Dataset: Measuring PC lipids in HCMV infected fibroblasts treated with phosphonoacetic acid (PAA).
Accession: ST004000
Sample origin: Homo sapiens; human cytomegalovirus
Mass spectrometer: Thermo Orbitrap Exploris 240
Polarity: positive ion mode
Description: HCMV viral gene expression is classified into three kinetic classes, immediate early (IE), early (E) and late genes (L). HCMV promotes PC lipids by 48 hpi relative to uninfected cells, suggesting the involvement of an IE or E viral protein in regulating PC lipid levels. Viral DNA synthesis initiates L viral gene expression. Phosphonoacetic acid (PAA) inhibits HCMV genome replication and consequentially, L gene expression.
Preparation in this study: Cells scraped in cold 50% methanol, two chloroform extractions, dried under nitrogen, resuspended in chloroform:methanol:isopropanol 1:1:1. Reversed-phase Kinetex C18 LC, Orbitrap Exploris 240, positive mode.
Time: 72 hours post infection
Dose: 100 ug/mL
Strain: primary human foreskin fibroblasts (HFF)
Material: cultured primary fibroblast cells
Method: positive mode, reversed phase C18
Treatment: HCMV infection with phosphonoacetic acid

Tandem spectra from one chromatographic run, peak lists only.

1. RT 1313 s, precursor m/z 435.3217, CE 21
65.028:50 70.952:57 267.789:55 326.385:53 338.008:55 341.753:50 404.000:47 435.324:100

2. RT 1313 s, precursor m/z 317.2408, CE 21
102.128:100 136.025:11 142.125:11 202.068:11 264.136:12

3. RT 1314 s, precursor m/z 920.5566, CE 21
105.070:9 121.065:9 133.086:17 140.919:5 183.220:6 215.976:5 430.048:6 483.062:6 920.557:100

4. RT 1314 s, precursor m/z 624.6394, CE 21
85.968:11 88.112:100 109.852:13 158.964:13 174.064:11 181.879:12 221.085:13 239.096:16 369.122:16 387.977:10 504.419:14 624.638:71

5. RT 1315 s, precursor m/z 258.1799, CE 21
90.985:4 178.931:4 196.005:4 258.179:100

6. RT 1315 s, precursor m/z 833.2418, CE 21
91.045:36 119.964:43 172.170:61 299.062:56 318.935:33 326.133:34 355.069:100 356.071:58 357.067:50 389.944:35 427.703:33 535.610:37

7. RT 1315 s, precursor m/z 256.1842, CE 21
125.107:1 194.009:3 256.184:100

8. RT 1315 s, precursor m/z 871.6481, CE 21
109.051:10 121.009:10 171.803:11 209.201:100 238.266:12 262.049:11 376.968:11 429.890:11 681.423:12 871.647:13

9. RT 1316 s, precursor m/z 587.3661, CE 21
133.086:15 277.937:11 390.018:12 587.368:100

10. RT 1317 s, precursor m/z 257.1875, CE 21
58.913:1 123.118:1 195.013:3 196.006:2 243.003:1 257.187:100

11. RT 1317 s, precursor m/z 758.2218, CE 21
99.947:3 126.927:3 149.045:4 176.038:3 221.084:7 239.094:4 281.051:13 281.901:3 299.062:27 305.202:3 341.018:7 349.394:3 355.069:12 359.028:16 415.035:13 429.089:11 503.107:9 639.047:3 725.042:3 758.222:100

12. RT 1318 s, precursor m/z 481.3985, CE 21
133.086:13 211.990:6 287.057:6 318.792:20 363.790:100 381.800:31 422.840:59 440.850:8

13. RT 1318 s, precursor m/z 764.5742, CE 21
102.128:100 607.388:1 663.455:1 764.574:31

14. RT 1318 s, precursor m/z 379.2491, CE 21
107.967:100 144.132:49 213.878:52 337.976:97

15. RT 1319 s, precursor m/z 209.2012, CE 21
149.023:2 209.201:100

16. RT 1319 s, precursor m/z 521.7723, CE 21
64.977:15 133.086:12 166.145:12 330.845:100 471.387:12 521.771:64

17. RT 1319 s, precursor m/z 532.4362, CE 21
89.060:63 115.062:46 133.086:65 142.122:100 205.255:48 209.007:48 239.758:50 265.198:57

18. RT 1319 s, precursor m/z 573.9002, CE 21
82.336:83 89.226:85 113.678:82 130.302:94 152.879:79 157.642:98 172.016:79 215.579:100 218.500:75 221.531:85 354.539:80 460.127:95

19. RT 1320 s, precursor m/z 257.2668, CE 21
53.952:2 60.032:2 182.852:2 186.087:2 195.013:7 196.005:2 196.210:2 257.267:100

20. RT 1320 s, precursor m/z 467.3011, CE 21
102.067:6 110.964:5 116.125:4 133.086:22 155.099:10 158.185:5 177.113:11 199.125:10 221.139:6 318.793:39 363.789:15 408.787:100 426.799:27 458.787:31 459.289:15 467.302:58

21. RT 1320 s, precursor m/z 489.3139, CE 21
133.086:48 138.925:6 155.992:6 177.113:17 178.911:6 199.126:12 221.139:7 377.188:13 440.695:7 441.890:6 480.800:18 481.303:14 489.314:100

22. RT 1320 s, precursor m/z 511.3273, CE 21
124.081:5 133.086:28 137.100:4 165.213:4 177.112:18 199.126:7 205.904:4 221.140:6 264.992:5 294.684:5 297.955:4 350.109:4 433.953:4 502.815:21 503.316:9 511.327:100

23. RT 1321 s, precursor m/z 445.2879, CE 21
133.086:33 151.907:10 158.964:19 177.112:12 194.853:12 203.085:54 296.868:10 304.151:9 341.019:15 359.028:22 413.266:16 429.088:30 436.774:47 437.279:21 445.287:100

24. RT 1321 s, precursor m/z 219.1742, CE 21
58.001:4 75.990:4 82.945:6 92.057:4 203.085:20 219.174:100

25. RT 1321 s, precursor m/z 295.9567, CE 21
90.037:3 90.977:27 125.107:51 157.080:2 207.186:100 239.157:2 241.965:1 295.957:10

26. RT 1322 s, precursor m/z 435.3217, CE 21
66.019:62 211.764:62 260.913:68 359.446:71 435.326:100

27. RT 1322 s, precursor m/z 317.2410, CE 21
102.128:100 288.266:41

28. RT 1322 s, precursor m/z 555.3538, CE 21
116.002:3 116.896:4 123.127:4 133.086:26 149.806:4 177.112:12 199.126:5 203.085:19 221.138:10 391.735:4 391.823:4 418.108:4 420.905:4 460.949:4 546.842:9 547.344:11 555.354:100

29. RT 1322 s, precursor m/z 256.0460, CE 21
120.003:11 125.107:8 194.009:67 256.046:100

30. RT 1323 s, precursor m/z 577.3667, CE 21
133.086:33 177.112:19 221.138:8 326.800:5 355.067:5 476.308:5 568.851:11 569.354:6 577.368:100

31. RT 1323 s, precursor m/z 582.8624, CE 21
270.112:100 335.881:99 384.143:91 562.414:96

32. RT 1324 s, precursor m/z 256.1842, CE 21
120.003:1 125.107:1 157.079:1 174.106:1 194.009:5 256.184:100

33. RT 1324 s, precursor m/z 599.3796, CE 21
133.086:34 177.112:15 189.090:4 199.125:5 210.168:4 210.951:4 221.139:6 394.746:5 459.658:4 590.866:14 599.379:100

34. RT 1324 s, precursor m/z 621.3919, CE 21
130.957:4 133.086:20 170.215:5 177.112:14 221.138:6 265.164:6 303.103:5 612.877:9 621.393:100

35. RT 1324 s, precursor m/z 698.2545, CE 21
89.060:22 221.084:34 225.043:21 239.096:24 268.285:14 281.049:14 295.104:22 483.018:14 698.254:100

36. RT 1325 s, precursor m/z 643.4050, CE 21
166.210:7 177.112:5 207.220:6 226.142:5 643.405:100

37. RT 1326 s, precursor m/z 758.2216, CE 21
149.045:11 167.055:4 202.921:2 221.084:8 224.865:3 225.044:4 239.095:9 281.051:13 295.103:3 299.062:22 312.377:3 341.018:7 347.981:3 353.950:3 355.070:11 359.028:12 415.037:13 429.087:15 475.001:3 503.106:9 758.221:100

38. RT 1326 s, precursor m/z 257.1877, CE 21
111.897:1 149.950:1 195.013:4 196.005:2 257.188:100

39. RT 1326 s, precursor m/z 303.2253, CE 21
102.128:100 140.841:31 240.148:29

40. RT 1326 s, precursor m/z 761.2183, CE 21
80.967:9 120.003:9 150.191:11 184.073:38 185.021:10 210.049:12 301.057:10 508.742:10 761.220:100

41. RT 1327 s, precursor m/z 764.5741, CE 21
89.060:2 102.128:100 202.066:3 267.013:2 326.927:2 355.846:2 607.399:2 764.576:32

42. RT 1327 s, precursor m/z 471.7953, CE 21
83.502:81 101.747:83 113.924:83 121.591:92 125.879:100 126.502:87 309.615:88 357.272:89

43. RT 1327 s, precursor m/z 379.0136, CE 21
64.061:40 116.008:41 173.108:50 174.939:52 267.003:45 336.962:41 337.975:100 379.013:89

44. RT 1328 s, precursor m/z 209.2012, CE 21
149.023:2 209.201:100

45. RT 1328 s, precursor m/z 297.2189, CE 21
59.930:4 74.996:5 90.977:5 114.099:5 125.108:13 126.111:10 141.059:5 170.191:4 207.186:19 208.189:30 221.114:5 238.055:4 243.250:5 297.219:100

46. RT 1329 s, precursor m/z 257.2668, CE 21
58.066:2 161.143:2 165.125:2 195.013:4 196.006:2 206.024:2 215.054:2 257.267:100

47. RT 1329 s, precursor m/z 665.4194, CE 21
177.113:14 284.145:7 332.698:7 366.954:7 665.413:100

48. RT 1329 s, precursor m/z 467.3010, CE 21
133.086:13 221.139:7 318.792:27 363.792:13 408.787:100 426.797:36 458.790:13 467.302:32

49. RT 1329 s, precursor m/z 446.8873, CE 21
52.897:58 61.048:58 106.951:54 149.023:100 172.042:60 250.225:57 395.216:58

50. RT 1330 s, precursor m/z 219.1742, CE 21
52.954:3 94.104:3 164.070:3 168.973:3 177.091:5 203.085:18 219.174:100

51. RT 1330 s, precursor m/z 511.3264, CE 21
133.086:35 158.964:14 177.112:32 183.192:9 199.125:12 221.138:10 253.819:11 326.091:9 502.817:17 511.326:100

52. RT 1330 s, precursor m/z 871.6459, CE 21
132.937:16 183.775:21 209.201:100 276.227:18 803.749:21

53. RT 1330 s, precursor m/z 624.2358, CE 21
76.908:47 88.112:66 148.813:37 285.987:39 294.032:44 295.104:71 369.124:49 456.777:50 624.236:100

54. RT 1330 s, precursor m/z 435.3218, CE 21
67.987:100 178.792:84 241.206:93 252.951:89 374.274:95

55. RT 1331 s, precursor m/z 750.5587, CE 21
88.112:100 145.812:6 439.497:5 700.696:6 713.046:5 750.559:76

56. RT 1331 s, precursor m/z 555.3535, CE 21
133.086:28 177.112:10 203.085:32 491.713:6 555.353:100

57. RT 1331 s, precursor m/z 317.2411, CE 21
102.128:100 120.003:97 177.050:49 213.246:49 265.220:44

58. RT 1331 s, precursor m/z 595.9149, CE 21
70.047:66 71.927:51 108.012:61 120.003:100 169.123:56 217.164:55 253.087:66

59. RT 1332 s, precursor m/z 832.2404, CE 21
149.045:8 221.084:9 225.043:8 239.095:8 281.052:7 299.062:14 355.070:58 503.107:6 745.481:5 788.591:7 832.238:100

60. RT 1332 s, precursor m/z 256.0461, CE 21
120.003:21 125.107:4 194.009:64 256.046:100

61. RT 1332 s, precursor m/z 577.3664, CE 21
133.086:28 137.893:6 177.112:12 178.114:6 274.184:7 399.423:7 502.214:6 568.858:13 577.367:100

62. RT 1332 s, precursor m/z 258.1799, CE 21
63.023:6 196.006:10 258.179:100

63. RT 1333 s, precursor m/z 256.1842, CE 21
88.076:1 120.003:2 125.107:1 194.009:8 256.184:100
